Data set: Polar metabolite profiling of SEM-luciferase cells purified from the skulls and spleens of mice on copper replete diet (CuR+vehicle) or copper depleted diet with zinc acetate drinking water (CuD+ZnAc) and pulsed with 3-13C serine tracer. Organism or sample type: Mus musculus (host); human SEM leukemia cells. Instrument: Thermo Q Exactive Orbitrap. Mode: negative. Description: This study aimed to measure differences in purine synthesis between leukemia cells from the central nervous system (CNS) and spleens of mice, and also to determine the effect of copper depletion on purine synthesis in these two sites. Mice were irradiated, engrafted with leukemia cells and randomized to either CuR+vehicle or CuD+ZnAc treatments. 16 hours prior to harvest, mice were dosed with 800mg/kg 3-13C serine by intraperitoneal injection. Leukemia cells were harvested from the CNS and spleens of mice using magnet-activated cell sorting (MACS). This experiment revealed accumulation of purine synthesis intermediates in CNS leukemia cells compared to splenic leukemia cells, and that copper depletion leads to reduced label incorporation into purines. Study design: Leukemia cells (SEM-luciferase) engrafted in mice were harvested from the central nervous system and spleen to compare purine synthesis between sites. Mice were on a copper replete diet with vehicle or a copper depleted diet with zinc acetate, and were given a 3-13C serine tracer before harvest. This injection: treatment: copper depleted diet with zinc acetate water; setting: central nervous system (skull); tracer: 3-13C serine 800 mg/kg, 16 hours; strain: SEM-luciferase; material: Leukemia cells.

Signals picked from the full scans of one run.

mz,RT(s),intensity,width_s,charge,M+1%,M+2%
213.992,388,2.3e5,8,-,-,-
257.031,390,9.8e5,20,-,-,-
131.035,390,8.4e5,24,-,-,-
505.065,390,6.9e5,20,-,-,-
107.992,390,5.6e5,54,-,-,-
549.987,390,4.1e5,21,-,-,-
415.009,390,4.0e5,24,-,-,-
192.040,390,3.8e5,31,-,-,-
246.043,390,3.7e5,17,-,-,-
425.058,390,3.6e5,20,-,-,-
171.103,390,3.5e5,59,-,-,-
196.062,390,2.9e5,15,-,-,-
136.994,390,2.9e5,8,-,-,-
132.030,390,2.8e5,32,-,-,-
185.046,390,2.4e5,13,-,-,-
409.027,390,2.3e5,13,-,-,-
102.028,390,2.1e5,13,-,-,-
122.991,391,1.9e6,61,-,-,-
107.036,391,1.2e6,22,-,-,-
221.082,391,7.2e5,61,-,-,-
217.036,391,6.8e5,35,-,-,-
584.978,391,4.0e5,24,-,-,-
334.999,391,3.8e5,17,-,-,-
292.068,391,3.6e5,55,-,-,-
327.191,391,3.1e5,15,-,-,-
151.981,391,3.0e5,32,-,-,-
367.007,391,2.9e5,37,-,-,-
244.974,391,2.9e5,6,-,-,-
216.979,391,2.9e5,7,-,-,-
244.008,392,7.0e5,15,-,-,-
194.991,392,6.5e5,40,-,-,-
327.181,392,5.6e5,63,-,-,-
391.089,392,5.3e5,32,-,-,-
260.049,392,5.0e5,27,-,-,-
118.015,392,3.3e5,35,-,-,-
459.060,392,2.9e5,21,-,-,-
167.989,392,2.3e5,9,-,-,-
236.106,392,2.2e5,7,-,-,-
191.057,392,2.1e5,8,-,-,-
157.124,393,1.2e6,58,-,-,-
305.052,393,1.1e6,45,-,-,-
148.033,393,1.1e6,78,-,-,-
291.009,393,1.0e6,18,-,-,-
131.018,393,8.5e5,29,-,-,-
404.045,393,6.4e5,29,-,-,-
229.036,393,5.5e5,25,-,-,-
223.046,393,3.9e5,28,-,-,-
381.080,393,3.6e5,18,-,-,-
198.005,393,3.4e5,38,-,-,-
219.969,393,3.3e5,40,-,-,-
130.999,393,3.0e5,62,-,-,-
112.004,393,2.5e5,18,-,-,-
262.058,393,2.5e5,12,-,-,-
427.941,393,2.4e5,15,-,-,-
126.986,393,2.3e5,28,-,-,-
100.986,394,9.8e5,59,-,-,-
364.054,394,8.8e5,35,-,-,-
325.998,394,7.3e5,15,-,-,-
451.091,394,4.7e5,28,-,-,-
405.049,394,4.3e5,21,-,-,-
145.051,394,3.9e5,14,-,-,-
233.067,394,3.8e5,22,-,-,-
820.574,394,3.4e5,47,-,-,-
320.063,394,2.6e5,10,-,-,-
154.985,394,2.5e5,18,-,-,-
185.082,394,2.1e5,13,-,-,-
113.036,394,1.9e5,12,-,-,-
409.044,395,3.2e6,20,1,14,-
151.997,395,1.6e6,24,-,-,-
403.062,395,1.1e6,38,-,-,-
172.958,395,8.9e5,17,-,-,-
331.049,395,8.8e5,22,-,-,-
408.060,395,8.6e5,6,-,-,-
408.048,395,7.8e5,21,-,-,-
109.041,395,7.2e5,32,-,-,-
523.076,395,6.6e5,26,-,-,-
165.020,395,5.9e5,31,-,-,-
217.016,395,5.5e5,9,-,-,-
427.055,395,5.1e5,17,-,-,-
426.071,395,5.0e5,12,-,-,-
98.025,395,5.0e5,67,-,-,-
298.157,395,4.6e5,38,-,-,-
269.132,395,4.4e5,50,-,-,-
242.982,395,4.2e5,40,-,-,-
379.090,395,4.1e5,59,-,-,-
407.064,395,4.0e5,13,-,-,-
377.054,395,3.6e5,47,-,-,-
171.067,395,3.6e5,8,-,-,-
419.084,395,2.9e5,8,-,-,-
308.991,395,2.9e5,15,-,-,-
377.074,395,2.8e5,9,-,-,-
389.054,395,2.7e5,23,-,-,-
183.988,395,2.6e5,8,-,-,-
154.981,395,2.4e5,18,-,-,-
625.952,395,2.2e5,8,-,-,-
293.176,396,1.7e6,67,-,-,-
135.945,396,1.5e6,65,-,-,-
295.886,396,1.4e6,55,-,-,-
383.115,396,1.2e6,16,1,22,-
361.079,396,9.1e5,25,1,26,-
85.004,396,6.2e5,38,-,-,-
342.045,396,4.4e5,28,-,-,-
143.072,396,3.0e5,44,-,-,-
375.058,396,2.8e5,13,-,-,-
123.015,396,2.6e5,17,-,-,-
382.064,398,1.5e6,29,-,-,-
155.000,398,1.4e6,17,-,-,-
111.020,398,9.6e5,18,-,-,-
137.941,398,5.6e5,68,-,-,-
199.171,398,4.9e5,63,-,-,-
207.013,398,4.0e5,46,-,-,-
251.998,398,3.9e5,17,-,-,-
80.012,398,3.5e5,39,-,-,-
112.041,398,2.4e5,24,-,-,-
136.994,398,2.4e5,8,-,-,-
405.086,399,7.8e5,27,-,-,-
287.052,400,2.9e6,15,1,13,-
848.606,400,3.0e5,22,-,-,-
326.014,400,2.6e5,22,-,-,-
244.974,400,1.7e5,8,-,-,-
189.052,401,4.3e5,28,-,-,-
115.040,401,3.7e5,50,-,-,-
243.063,401,3.0e5,16,-,-,-
91.030,401,2.4e5,9,-,-,-
228.000,402,7.5e5,30,-,-,-
173.093,402,4.8e5,18,-,-,-
578.932,402,3.4e5,15,-,-,-
155.035,402,2.3e5,9,-,-,-
297.883,403,1.2e6,53,-,-,-
395.064,403,1.1e6,10,-,-,-
152.981,403,9.2e5,33,-,-,-
164.039,403,7.6e5,15,-,-,-
331.068,403,7.4e5,22,-,-,-
359.049,403,7.3e5,14,-,-,-
96.978,403,5.1e5,51,-,-,-
183.013,403,4.5e5,51,-,-,-
263.041,403,4.3e5,24,-,-,-
247.995,403,3.9e5,21,-,-,-
389.074,403,3.0e5,24,-,-,-
393.050,403,3.0e5,14,-,-,-
81.046,403,3.0e5,27,-,-,-
299.881,403,2.8e5,38,-,-,-
169.008,403,2.0e5,10,-,-,-
125.900,405,3.7e5,15,-,-,-
82.030,405,3.5e5,28,-,-,-
413.075,405,3.3e5,12,-,-,-
267.073,405,2.8e5,18,-,-,-
200.021,405,2.8e5,16,-,-,-
101.036,405,2.2e5,8,-,-,-
106.041,406,1.7e6,5,-,-,-
433.080,406,1.3e6,10,-,-,-
173.082,406,7.3e5,16,-,-,-
132.057,406,6.9e5,28,-,-,-
379.070,406,6.3e5,22,-,-,-
265.148,406,5.5e5,50,-,-,-
394.069,406,3.6e5,9,-,-,-
123.057,406,3.1e5,15,-,-,-
403.557,407,1.3e6,17,-,-,-
362.055,407,1.1e6,29,-,-,-
380.053,407,1.1e6,9,-,-,-
272.022,407,8.3e5,14,-,-,-
162.041,407,7.4e5,48,-,-,-
277.038,407,7.3e5,15,-,-,-
170.010,407,7.1e5,76,-,-,-
477.070,407,4.9e5,16,-,-,-
321.064,407,3.2e5,10,-,-,-
381.049,408,3.3e6,12,1,10,-
362.042,408,2.5e6,14,-,-,-
365.054,408,2.1e6,21,1,15,-
351.075,408,8.9e5,9,-,-,-
808.122,408,6.5e5,15,-,-,-
386.035,408,6.2e5,31,-,-,-
200.986,408,4.5e5,59,-,-,-
383.065,408,4.4e5,36,-,-,-
495.081,408,4.2e5,37,-,-,-
361.059,408,2.9e5,12,-,-,-
432.084,408,2.8e5,8,-,-,-
213.992,408,2.1e5,14,-,-,-
349.015,409,1.5e6,14,-,-,-
102.056,409,1.5e6,17,-,-,-
141.020,409,1.1e6,21,-,-,-
254.698,409,9.5e5,10,3,25,-
201.052,409,7.3e5,20,-,-,-
305.024,409,7.1e5,20,-,-,-
163.018,409,6.6e5,7,-,-,-
323.080,409,5.6e5,14,-,-,-
353.037,409,3.9e5,22,-,-,-
84.009,409,3.4e5,65,-,-,-
353.010,409,2.5e5,8,-,-,-
227.005,409,2.2e5,6,-,-,-
95.980,410,7.5e5,53,-,-,-
363.094,410,4.7e5,22,-,-,-
449.075,410,3.9e5,40,-,-,-
467.086,410,3.5e5,9,-,-,-
236.106,410,2.8e5,29,-,-,-
266.999,410,2.4e5,15,-,-,-
336.063,411,2.8e6,20,-,-,-
258.023,411,1.2e6,15,-,-,-
366.074,411,9.0e5,14,-,-,-
369.086,411,7.0e5,12,-,-,-
293.069,411,4.6e5,24,-,-,-
297.244,411,3.5e5,56,-,-,-
148.052,411,3.3e5,9,-,-,-
131.024,411,2.7e5,5,-,-,-
211.002,413,3.1e6,20,-,-,-
166.044,413,2.8e6,25,-,-,-
338.079,413,1.3e6,17,-,-,-
196.055,413,9.5e5,24,-,-,-
380.065,413,9.4e5,9,-,-,-
318.988,413,8.9e5,17,-,-,-
291.053,413,8.7e5,32,-,-,-
229.959,413,8.3e5,18,-,-,-
291.084,413,7.9e5,16,-,-,-
369.014,413,7.2e5,20,-,-,-
315.034,413,7.0e5,20,-,-,-
185.007,413,5.5e5,15,-,-,-
437.072,413,4.9e5,23,-,-,-
329.073,413,4.0e5,16,-,-,-
216.979,413,2.5e5,14,-,-,-
376.051,414,1.3e6,24,-,-,-
76.970,414,9.6e5,56,-,-,-
322.994,414,7.6e5,21,-,-,-
138.968,414,5.9e5,21,-,-,-
154.963,414,5.4e5,17,-,-,-
404.058,414,4.9e5,14,-,-,-
641.018,414,4.7e5,22,-,-,-
96.009,414,3.2e5,74,-,-,-
283.265,415,3.5e6,62,-,-,-
336.328,415,2.0e6,53,1,28,-
167.045,415,8.9e5,23,-,-,-
338.974,415,4.6e5,22,-,-,-
281.249,415,4.5e5,63,-,-,-
226.182,415,4.5e5,59,-,-,-
342.981,415,4.3e5,25,-,-,-
184.961,415,4.3e5,22,-,-,-
149.046,415,3.1e5,25,-,-,-
203.057,415,2.8e5,13,-,-,-
381.079,415,2.8e5,8,-,-,-
323.169,415,2.0e5,10,-,-,-
327.058,416,3.5e6,24,-,-,-
263.058,416,2.3e6,23,1,14,-
349.040,416,1.9e6,20,1,19,-
249.043,416,1.1e6,20,-,-,-
185.969,416,7.1e5,24,-,-,-
267.026,416,6.8e5,24,-,-,-
331.029,416,5.7e5,24,-,-,-
171.139,416,3.6e5,13,-,-,-
233.048,416,2.5e5,7,-,-,-
326.074,416,2.4e5,13,-,-,-
288.998,417,1.5e6,28,-,-,-
293.050,417,1.3e6,20,-,-,-
348.056,417,1.2e6,20,-,-,-
431.059,417,8.3e5,14,-,-,-
359.024,417,5.6e5,18,-,-,-
124.994,417,4.9e5,44,-,-,-
395.045,417,4.1e5,20,-,-,-
313.165,417,4.0e5,65,-,-,-
536.046,417,3.4e5,12,-,-,-
354.058,417,3.2e5,29,-,-,-
563.043,417,2.8e5,6,-,-,-
563.950,418,3.5e5,22,-,-,-
271.068,418,3.3e5,16,-,-,-
236.998,418,2.7e5,7,-,-,-
175.010,418,2.7e5,17,-,-,-
135.034,420,1.2e6,24,-,-,-
100.041,420,7.8e5,73,-,-,-
135.037,420,7.2e5,24,-,-,-
135.073,420,5.2e5,13,-,-,-
373.063,420,4.4e5,18,-,-,-
134.989,420,4.4e5,15,-,-,-
353.054,421,2.3e6,33,-,-,-
157.012,421,1.7e6,21,-,-,-
341.019,421,1.2e6,15,-,-,-
352.058,421,6.5e5,35,-,-,-
299.063,421,6.0e5,13,-,-,-
328.061,421,5.6e5,13,-,-,-
307.067,421,4.7e5,14,-,-,-
357.069,421,3.8e5,22,-,-,-
98.490,421,3.4e5,44,-,-,-
229.036,421,3.2e5,12,-,-,-
386.035,421,3.2e5,10,-,-,-
275.003,421,3.1e5,16,-,-,-
491.094,421,3.0e5,8,-,-,-
366.058,421,2.3e5,8,-,-,-
154.981,421,2.0e5,16,-,-,-
115.060,421,2.0e5,8,-,-,-
199.983,422,3.4e6,71,-,-,-
88.041,422,2.8e6,30,-,-,-
189.022,422,2.0e6,6,-,-,-
80.965,422,1.8e6,60,-,-,-
380.065,422,1.1e6,13,-,-,-
86.025,422,8.0e5,54,-,-,-
313.024,422,7.2e5,22,-,-,-
377.035,422,5.4e5,24,-,-,-
122.025,422,4.7e5,83,-,-,-
307.030,422,4.1e5,28,-,-,-
354.069,422,3.4e5,15,-,-,-
108.004,422,3.3e5,12,-,-,-
309.985,422,3.0e5,8,-,-,-
171.007,422,2.4e5,14,-,-,-
308.990,422,2.1e5,12,-,-,-
458.069,423,3.7e5,18,-,-,-
129.022,423,3.0e5,10,-,-,-
155.035,423,3.0e5,9,-,-,-
162.969,423,2.4e5,22,-,-,-
117.019,424,2.3e6,73,-,-,-
310.067,424,1.4e6,28,-,-,-
167.018,424,6.0e5,20,-,-,-
325.095,424,4.1e5,16,-,-,-
135.041,424,2.8e5,9,-,-,-
190.041,424,2.8e5,10,-,-,-
120.070,424,2.7e5,12,-,-,-
139.004,424,2.2e5,10,-,-,-
151.994,425,3.4e5,70,-,-,-
136.994,425,3.2e5,17,-,-,-
128.983,426,6.8e5,30,-,-,-
135.045,426,4.1e5,6,-,-,-
88.004,428,1.7e6,51,-,-,-
334.059,428,6.2e5,36,-,-,-
243.031,428,3.2e5,24,-,-,-
185.046,428,3.1e5,22,-,-,-
80.012,428,2.9e5,13,-,-,-
96.009,428,2.8e5,9,-,-,-
225.041,428,1.8e5,10,-,-,-
181.072,429,2.9e6,15,-,-,-
227.202,429,5.3e5,74,-,-,-
290.993,429,4.9e5,32,-,-,-
222.982,429,3.5e5,28,-,-,-
361.040,429,3.3e5,20,-,-,-
115.077,429,3.2e5,6,-,-,-
161.026,429,2.2e5,10,-,-,-
294.992,430,9.7e5,17,-,-,-
166.055,430,9.2e5,50,-,-,-
352.070,430,4.7e5,31,-,-,-
237.125,430,3.8e5,58,-,-,-
132.057,430,3.6e5,6,-,-,-
330.062,430,3.4e5,21,-,-,-
198.005,430,3.2e5,12,-,-,-
239.004,430,3.0e5,22,-,-,-
298.988,430,2.8e5,27,-,-,-
136.004,431,2.0e6,10,-,-,-
174.041,431,1.9e6,40,-,-,-
220.984,431,7.5e5,12,-,-,-
244.027,431,7.4e5,29,-,-,-
341.976,431,6.3e5,23,-,-,-
333.045,431,5.6e5,15,-,-,-
421.078,431,5.5e5,12,-,-,-
664.120,432,6.4e5,10,-,-,-
194.986,432,6.1e5,12,-,-,-
364.057,432,4.1e5,21,-,-,-
114.936,432,2.9e5,5,-,-,-
247.995,433,1.1e6,12,-,-,-
303.002,433,3.9e5,12,-,-,-
128.010,433,3.2e5,20,-,-,-
156.030,433,2.6e5,15,-,-,-
257.037,435,1.4e6,18,-,-,-
192.989,435,1.4e6,10,-,-,-
116.983,435,1.0e6,79,-,-,-
275.047,435,9.1e5,20,-,-,-
391.069,435,5.7e5,20,-,-,-
310.999,435,5.4e5,21,-,-,-
296.989,435,5.3e5,20,-,-,-
204.970,435,3.7e5,10,-,-,-
213.982,436,2.7e6,75,-,-,-
132.868,436,1.5e6,26,-,-,-
202.973,436,1.2e6,12,-,-,-
160.025,436,1.0e6,36,-,-,-
133.015,436,1.0e6,68,-,-,-
409.044,436,6.9e5,10,-,-,-
335.027,436,5.3e5,14,-,-,-
363.075,436,4.2e5,15,-,-,-
156.968,436,3.3e5,9,-,-,-
311.062,437,1.3e6,24,-,-,-
232.984,437,8.8e5,13,-,-,-
285.026,437,8.0e5,25,-,-,-
157.037,437,7.2e5,17,-,-,-
249.992,437,4.4e5,12,-,-,-
341.073,437,3.7e5,22,-,-,-
339.058,438,2.7e6,26,1,18,-
248.974,438,2.2e6,143,-,-,-
158.994,438,1.3e6,20,-,-,-
217.049,438,1.0e6,10,-,-,-
206.031,438,8.0e5,49,-,-,-
323.043,438,7.8e5,22,-,-,-
185.009,438,7.0e5,15,-,-,-
200.020,438,5.2e5,17,-,-,-
145.029,438,3.5e5,6,-,-,-
467.086,438,2.2e5,16,-,-,-
318.052,439,1.2e6,18,-,-,-
288.041,439,1.1e6,14,-,-,-
134.865,439,1.0e6,20,-,-,-
351.038,439,8.2e5,13,-,-,-
393.050,439,5.1e5,10,-,-,-
346.047,439,4.6e5,14,-,-,-
350.054,439,2.6e5,18,-,-,-
319.032,440,1.4e6,16,-,-,-
248.055,440,3.9e5,9,-,-,-
379.034,440,3.2e5,9,-,-,-
144.966,441,2.5e6,8,-,-,-
317.033,441,1.9e6,10,-,-,-
